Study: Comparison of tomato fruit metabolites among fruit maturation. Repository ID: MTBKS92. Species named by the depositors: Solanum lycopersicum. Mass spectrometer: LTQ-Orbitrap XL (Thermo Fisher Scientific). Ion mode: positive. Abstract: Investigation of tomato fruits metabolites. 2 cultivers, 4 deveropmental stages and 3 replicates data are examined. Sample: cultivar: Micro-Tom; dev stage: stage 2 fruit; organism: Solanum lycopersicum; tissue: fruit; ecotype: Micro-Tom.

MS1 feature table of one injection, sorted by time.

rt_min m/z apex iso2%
0.60 103.112 3.4e5 -
0.60 177.034 1.4e5 -
0.70 160.181 3.4e5 -
0.70 339.967 1.4e5 -
0.70 327.337 1.1e5 -
0.70 562.336 1.0e5 -
0.70 312.920 9.5e4 -
0.70 547.935 7.3e4 -
0.72 269.949 3.6e5 -
0.72 102.034 3.5e5 -
0.72 171.992 3.4e5 -
0.72 270.945 3.3e5 -
0.72 186.044 3.3e5 -
0.72 255.939 3.1e5 -
0.72 410.923 3.1e5 -
0.72 497.909 3.1e5 -
0.72 329.005 3.0e5 -
0.72 184.960 2.9e5 -
0.72 498.906 2.8e5 -
0.72 258.998 2.7e5 -
0.72 218.984 2.5e5 -
0.72 183.963 2.5e5 -
0.72 227.984 2.2e5 -
0.72 468.914 2.2e5 -
0.72 398.906 2.0e5 -
0.72 311.972 1.9e5 -
0.72 211.093 1.8e5 -
0.72 198.892 1.8e5 -
0.72 190.098 1.6e5 -
0.72 353.947 1.5e5 -
0.72 140.962 1.4e5 -
0.72 216.951 1.3e5 -
0.72 125.038 1.3e5 -
0.72 286.958 1.3e5 -
0.72 145.017 1.3e5 -
0.72 254.942 1.2e5 -
0.72 386.923 1.1e5 -
0.72 327.332 1.1e5 -
0.72 189.731 1.0e5 -
0.72 111.006 1.0e5 -
0.72 189.742 9.7e4 -
0.72 189.723 9.7e4 -
0.72 189.727 9.6e4 -
0.72 174.025 9.4e4 -
0.72 189.753 8.8e4 -
0.72 192.062 8.1e4 -
0.72 577.812 7.7e4 -
0.72 189.761 7.7e4 -
0.72 577.861 7.6e4 -
0.72 189.710 7.6e4 -
0.72 143.997 7.3e4 -
0.72 189.765 7.3e4 -
0.72 112.112 6.7e4 -
0.72 234.181 6.7e4 -
0.72 189.769 6.3e4 -
0.72 358.998 6.3e4 -
0.72 314.953 6.2e4 -
0.72 411.203 5.8e4 -
0.72 577.743 5.7e4 -
0.72 189.773 5.6e4 -
0.72 198.137 5.0e4 -
0.72 102.970 4.7e4 -
0.72 346.955 4.5e4 -
0.72 577.694 4.5e4 -
0.72 577.849 4.2e4 -
0.74 216.072 3.6e5 -
0.74 327.327 1.9e5 -
0.74 577.837 1.6e5 -
0.74 187.082 1.2e5 -
0.74 577.892 1.2e5 -
0.74 189.735 1.1e5 -
0.74 189.746 1.1e5 -
0.74 189.749 1.0e5 -
0.74 189.739 1.0e5 -
0.74 189.758 9.9e4 -
0.74 189.720 9.3e4 -
0.74 198.886 8.6e4 -
0.74 577.999 8.2e4 -
0.74 472.244 7.7e4 -
0.74 189.707 7.4e4 -
0.74 577.799 6.8e4 -
0.74 577.960 6.7e4 -
0.74 680.030 6.5e4 -
0.74 658.051 6.5e4 -
0.74 577.920 6.1e4 -
0.74 307.990 6.0e4 -
0.74 189.704 5.2e4 -
0.74 189.776 4.7e4 -
0.74 795.565 4.5e4 -
0.76 327.321 1.1e5 -
0.76 198.133 6.7e4 -
0.76 189.713 4.7e4 -
0.78 203.223 3.0e5 -
0.78 336.949 2.3e5 -
0.78 429.240 6.9e4 -
0.81 222.029 2.3e5 -
0.81 198.889 1.2e5 -
0.83 171.017 2.9e5 -
0.83 130.049 2.7e5 -
0.83 249.046 1.8e5 -
0.83 188.176 1.1e5 -
0.85 168.006 3.6e5 -
0.85 265.112 2.6e5 -
0.85 465.041 1.8e5 -
0.85 266.160 1.1e5 -
0.87 192.055 3.1e5 -
0.87 249.037 2.8e5 -
0.87 201.016 2.0e5 -
0.87 258.110 1.7e5 -
0.87 859.129 1.6e5 -
0.87 284.134 1.2e5 -
0.87 105.068 1.1e5 -
0.87 179.129 1.1e5 -
0.87 546.597 9.6e4 -
0.87 577.980 6.9e4 -
0.87 322.150 6.3e4 -
0.89 818.277 3.2e5 -
0.89 266.123 2.9e5 -
0.89 323.074 2.0e5 -
0.89 260.053 1.7e5 -
0.89 462.182 1.2e5 -
0.89 518.208 1.1e5 -
0.89 129.066 1.1e5 -
0.89 885.249 4.9e4 -
0.89 147.070 4.4e4 -
0.91 282.120 3.5e5 -
0.91 187.108 3.0e5 -
0.91 362.085 3.0e5 -
0.91 148.097 3.0e5 -
0.91 124.039 2.6e5 -
0.91 475.177 2.2e5 -
0.91 255.098 2.1e5 -
0.91 174.113 2.0e5 -
0.91 351.069 2.0e5 -
0.91 175.108 1.7e5 -
0.91 276.119 1.6e5 -
0.91 101.060 1.5e5 -
0.91 146.081 1.4e5 -
0.91 314.108 1.4e5 -
0.91 114.091 1.4e5 -
0.91 307.043 1.3e5 -
0.91 523.187 1.2e5 -
0.91 232.129 1.1e5 -
0.91 432.171 1.1e5 -
0.91 1044.383 9.9e4 -
0.91 101.071 9.7e4 -
0.91 148.073 9.5e4 -
0.91 144.066 8.3e4 -
0.91 609.191 8.0e4 -
0.91 631.148 8.0e4 -
0.91 122.027 7.9e4 -
0.91 577.945 6.6e4 -
0.91 578.029 6.2e4 -
0.93 650.208 3.3e5 -
0.93 284.099 3.0e5 -
0.93 460.202 2.6e5 -
0.93 204.087 2.6e5 -
0.93 177.039 2.5e5 -
0.93 251.070 2.2e5 -
0.93 690.187 2.0e5 -
0.93 184.073 2.0e5 -
0.93 136.062 2.0e5 -
0.93 222.097 2.0e5 -
0.93 149.064 1.9e5 -
0.93 218.102 1.9e5 -
0.93 339.155 1.8e5 -
0.93 188.092 1.7e5 -
0.93 310.113 1.6e5 -
0.93 685.240 1.6e5 -
0.93 263.087 1.5e5 -
0.93 377.048 1.5e5 -
0.93 346.047 1.5e5 -
0.93 119.090 1.5e5 -
0.93 703.170 1.4e5 -
0.93 728.143 1.4e5 -
0.93 513.122 1.3e5 -
0.93 123.055 1.3e5 -
0.93 148.043 1.2e5 -
0.93 335.064 1.2e5 -
0.93 1032.303 1.1e5 -
0.93 783.217 1.1e5 -
0.93 349.067 1.1e5 -
0.93 337.089 1.1e5 -
0.93 683.143 1.1e5 -
0.93 664.117 9.3e4 -
0.93 307.079 9.1e4 -
0.93 158.081 9.0e4 -
0.93 223.118 8.9e4 -
0.93 321.058 8.8e4 -
0.93 706.181 8.2e4 -
0.93 703.270 8.2e4 -
0.93 176.103 7.2e4 -
0.93 181.071 7.1e4 -
0.93 309.088 6.8e4 -
0.93 154.086 6.4e4 -
0.93 189.717 6.3e4 -
0.93 324.059 6.2e4 -
0.93 290.095 5.2e4 -
0.93 645.164 5.1e4 -
0.93 148.063 5.1e4 -
0.93 282.021 4.6e4 -
0.93 172.097 4.4e4 -
0.93 1107.251 4.4e4 -
0.95 326.072 3.5e5 -
0.95 296.098 2.1e5 -
0.95 393.043 1.5e5 -
0.95 133.032 1.5e5 -
0.95 197.081 1.4e5 -
0.95 104.069 1.3e5 -
0.95 363.069 1.3e5 -
0.95 279.048 1.2e5 -
0.95 364.065 1.2e5 -
0.95 109.028 1.1e5 -
0.95 261.037 9.2e4 -
0.95 385.061 8.9e4 -
0.95 381.108 8.1e4 -
0.95 765.135 8.1e4 -
0.95 342.140 7.9e4 -
0.95 456.135 7.9e4 -
0.95 441.100 7.4e4 -
0.95 160.061 6.7e4 -
0.95 638.214 6.7e4 -
0.95 324.049 5.8e4 -
0.95 305.063 5.6e4 -
0.95 335.074 5.2e4 -
0.95 511.106 4.4e4 -
0.95 161.044 4.3e4 -
0.95 355.087 4.0e4 -
0.95 705.115 4.0e4 -
0.97 599.058 3.2e5 -
0.97 250.038 2.2e5 -
0.97 578.053 6.7e4 -
0.97 546.135 6.7e4 -
0.97 104.053 5.4e4 -
0.97 327.117 4.5e4 -
0.97 142.086 3.8e4 -
0.99 953.179 2.5e5 -
0.99 165.055 2.5e5 -
0.99 899.236 2.4e5 -
0.99 198.893 1.0e5 -
0.99 143.034 8.9e4 -
0.99 841.046 8.8e4 -
0.99 106.050 7.8e4 -
0.99 524.197 5.8e4 -
0.99 244.022 5.1e4 -
0.99 577.931 4.4e4 -
0.99 349.089 4.3e4 -
1.01 803.090 1.7e5 -
1.01 230.977 1.1e5 -
1.01 787.103 1.0e5 -
1.01 231.007 8.5e4 -
1.01 270.944 7.4e4 -
1.01 256.030 6.8e4 -
1.01 444.986 6.0e4 -
1.01 200.032 4.8e4 -
1.01 517.012 4.8e4 -
1.01 779.121 3.8e4 -
1.03 395.067 2.5e5 -
1.03 230.986 1.8e5 -
1.03 332.074 1.6e5 -
1.03 749.147 1.3e5 -
1.03 304.150 8.5e4 -
1.03 505.008 5.5e4 -
1.03 214.071 3.9e4 -
1.05 307.102 1.7e5 -
1.05 294.118 1.2e5 -
1.05 327.334 8.5e4 -
1.05 505.176 8.3e4 -
1.05 669.154 7.7e4 -
1.05 276.108 6.9e4 -
1.07 702.266 2.7e5 -
1.07 552.177 1.5e5 -
1.07 655.097 1.0e5 -
1.07 894.294 9.6e4 -
1.09 289.092 3.2e5 -
1.09 522.203 1.3e5 -
1.09 291.084 1.1e5 -
1.09 931.186 9.7e4 -
1.09 765.123 5.5e4 -
1.11 589.070 3.6e5 9
1.11 259.081 1.6e5 -
1.11 214.011 1.6e5 -
1.11 277.092 9.4e4 -
1.11 383.066 8.6e4 -
1.11 408.035 6.1e4 -
1.11 819.053 5.4e4 -
1.11 589.087 5.2e4 -
1.11 577.997 4.9e4 -
1.11 610.219 4.5e4 -
1.11 199.101 4.0e4 -
1.13 751.135 6.1e4 -
1.13 479.079 4.2e4 -
1.15 270.155 7.3e4 -
1.15 603.072 6.5e4 -
1.15 474.218 6.3e4 -
1.15 446.975 4.7e4 -
1.15 330.139 4.4e4 -
1.15 360.159 4.0e4 -
1.17 379.038 1.7e5 -
1.17 619.044 1.2e5 -
1.17 349.025 9.4e4 -
1.17 302.039 6.3e4 -
1.17 588.062 4.7e4 -
1.17 226.011 4.5e4 -
1.17 1119.726 4.3e4 -
1.17 555.026 4.2e4 -
1.17 517.070 3.8e4 -
1.19 427.017 2.1e5 9
1.19 287.980 1.6e5 -
1.19 351.014 1.3e5 -
1.19 325.043 1.1e5 -
1.19 476.936 6.0e4 -
1.19 291.020 5.8e4 -
1.19 380.975 4.4e4 -
1.19 327.316 4.0e4 -
1.21 322.113 6.0e4 -
1.21 397.056 5.8e4 -
1.21 369.011 5.8e4 -
1.21 175.060 4.5e4 -
1.23 236.184 2.0e5 -
1.23 810.415 2.0e5 -
1.23 377.041 1.8e5 -
1.23 141.959 7.9e4 -
1.23 229.975 7.4e4 -
1.23 311.995 6.7e4 -
1.23 262.998 4.9e4 -
1.23 583.063 4.3e4 -
1.26 141.018 2.0e5 -
1.26 615.013 5.9e4 -
1.28 147.029 3.5e5 -
1.28 662.214 3.0e5 -
1.28 492.192 7.7e4 -
1.28 256.082 6.8e4 -
1.28 506.172 6.6e4 -
1.28 407.043 4.8e4 -
1.28 577.803 3.8e4 -
1.30 324.050 3.5e5 -
1.30 112.051 3.3e5 -
1.30 251.070 2.8e5 -
1.30 222.097 2.8e5 -
1.30 238.092 2.6e5 -
1.30 263.087 2.3e5 -
1.30 172.060 2.1e5 -
1.30 372.114 2.0e5 -
1.30 356.119 2.0e5 -
1.30 349.067 1.9e5 -
1.30 136.062 1.8e5 -
1.30 309.088 1.6e5 -
1.30 339.092 1.4e5 -
1.30 189.123 1.4e5 -
1.30 148.043 1.4e5 -
1.30 536.161 1.2e5 -
1.30 324.059 1.0e5 -
1.30 151.062 8.5e4 -
1.30 233.059 8.4e4 -
1.30 344.134 8.3e4 -
1.30 256.139 7.9e4 -
1.30 211.058 7.8e4 -
1.30 218.102 7.5e4 -
1.30 500.118 7.4e4 -
1.30 337.076 7.3e4 -
1.30 152.054 6.9e4 -
1.30 330.118 6.8e4 -
1.30 482.108 6.1e4 -
1.30 247.092 4.7e4 -
1.30 107.070 4.5e4 -
1.30 111.008 4.1e4 -
1.32 385.061 3.5e5 -
1.32 188.092 3.2e5 -
1.32 120.066 2.9e5 -
1.32 332.134 2.7e5 -
1.32 276.108 2.6e5 -
1.32 133.032 2.4e5 -
1.32 139.003 2.1e5 -
1.32 250.038 2.0e5 -
1.32 170.081 1.9e5 -
1.32 144.066 1.6e5 -
1.32 307.083 1.5e5 -
1.32 239.113 1.3e5 -
1.32 152.057 1.2e5 -
1.32 256.129 1.1e5 -
1.32 282.120 9.3e4 -
1.32 104.053 9.2e4 -
1.32 160.060 7.8e4 -
1.32 470.144 6.9e4 -
1.32 116.071 6.7e4 -
1.32 556.092 5.6e4 -
1.32 321.093 5.5e4 -
1.32 123.047 5.5e4 -
1.32 274.092 5.2e4 -
1.32 327.307 4.4e4 -
1.34 206.066 2.9e5 -
1.34 404.035 1.4e5 -
1.34 151.152 1.0e5 -
1.34 210.067 1.0e5 -
1.34 210.051 9.3e4 -
1.34 154.086 9.2e4 -
1.34 210.072 9.0e4 -
1.34 666.209 7.8e4 -
1.34 786.142 7.6e4 -
